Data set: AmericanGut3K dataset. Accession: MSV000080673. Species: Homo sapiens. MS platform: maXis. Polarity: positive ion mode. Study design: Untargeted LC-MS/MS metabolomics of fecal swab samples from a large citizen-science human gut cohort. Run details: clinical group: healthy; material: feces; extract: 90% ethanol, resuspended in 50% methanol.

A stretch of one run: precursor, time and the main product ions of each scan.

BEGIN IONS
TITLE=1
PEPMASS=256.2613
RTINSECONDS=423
95.0850 3
98.1024 3
102.0927 4
109.0952 2
116.1063 3
173.1708 2
186.0830 3
221.1127 2
230.9261 3
256.2629 100
END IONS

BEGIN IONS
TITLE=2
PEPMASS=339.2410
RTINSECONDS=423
83.0851 74
95.0877 94
112.9197 62
171.1330 82
179.0846 76
197.0488 100
228.0663 59
271.2459 71
323.0798 65
337.1560 94
END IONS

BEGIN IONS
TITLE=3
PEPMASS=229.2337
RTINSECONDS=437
79.0548 32
83.0842 30
84.0787 55
98.1021 12
113.1144 11
119.0666 9
128.0095 10
135.0412 12
211.2209 10
229.2338 100
END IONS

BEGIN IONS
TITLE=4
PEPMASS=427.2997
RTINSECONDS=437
81.0689 7
123.1088 4
131.0482 8
134.0957 11
166.1609 7
183.1353 9
225.1689 7
263.2300 5
269.8061 6
285.1851 5
384.1871 5
425.2879 15
427.3018 100
END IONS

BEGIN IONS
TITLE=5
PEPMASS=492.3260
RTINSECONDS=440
83.0832 17
95.0823 10
129.0533 13
139.0985 10
145.0907 13
171.1355 56
241.1952 17
282.8680 12
283.2626 100
307.2164 12
370.2297 10
455.3632 13
486.9455 13
489.3110 11
END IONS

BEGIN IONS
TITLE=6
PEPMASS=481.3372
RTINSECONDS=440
81.0686 9
133.0865 42
178.1125 8
199.1264 9
221.1364 7
241.2518 7
265.1648 10
283.2637 100
284.2659 42
285.2691 9
302.7518 7
394.0111 8
444.3624 7
479.3322 46
END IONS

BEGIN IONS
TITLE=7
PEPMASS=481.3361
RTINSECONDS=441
89.0577 13
123.1161 7
131.0681 10
133.0822 21
166.1673 7
177.1137 20
178.1204 8
239.2354 9
283.2647 100
284.2641 34
285.2841 9
359.2291 8
479.3320 30
479.3934 6
END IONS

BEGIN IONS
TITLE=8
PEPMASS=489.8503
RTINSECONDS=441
79.0635 7
101.0445 6
143.1087 6
149.9661 6
163.1486 6
171.1358 22
188.1006 8
232.1286 8
283.2644 100
284.2639 19
291.2205 6
297.2417 6
487.3301 9
488.2963 15
END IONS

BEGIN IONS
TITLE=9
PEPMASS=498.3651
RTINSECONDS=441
80.9459 5
89.0596 9
99.1153 5
133.0852 9
177.1608 5
188.1004 6
227.1935 5
283.2623 100
284.2722 17
436.3066 8
495.3029 19
495.3327 11
496.3301 13
496.7171 5
END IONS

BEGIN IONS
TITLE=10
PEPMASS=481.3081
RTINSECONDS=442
89.0579 7
95.0843 3
133.0846 13
177.1149 7
283.2625 62
284.2660 14
285.2711 3
470.3247 3
470.8120 3
479.3303 7
481.3074 100
END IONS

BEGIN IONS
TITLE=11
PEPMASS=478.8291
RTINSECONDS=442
133.0852 21
155.0962 5
177.1091 10
188.1043 5
219.2164 5
232.1306 5
239.2334 12
240.2248 5
254.1463 6
267.1800 6
283.2653 100
284.2646 13
285.2649 6
331.1620 5
END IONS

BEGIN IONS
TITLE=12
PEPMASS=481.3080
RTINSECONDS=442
85.1014 2
89.0625 4
95.0867 2
107.0685 2
133.0824 14
177.1093 5
221.1418 3
283.2625 50
284.2660 12
478.8250 2
479.3401 6
481.3074 100
END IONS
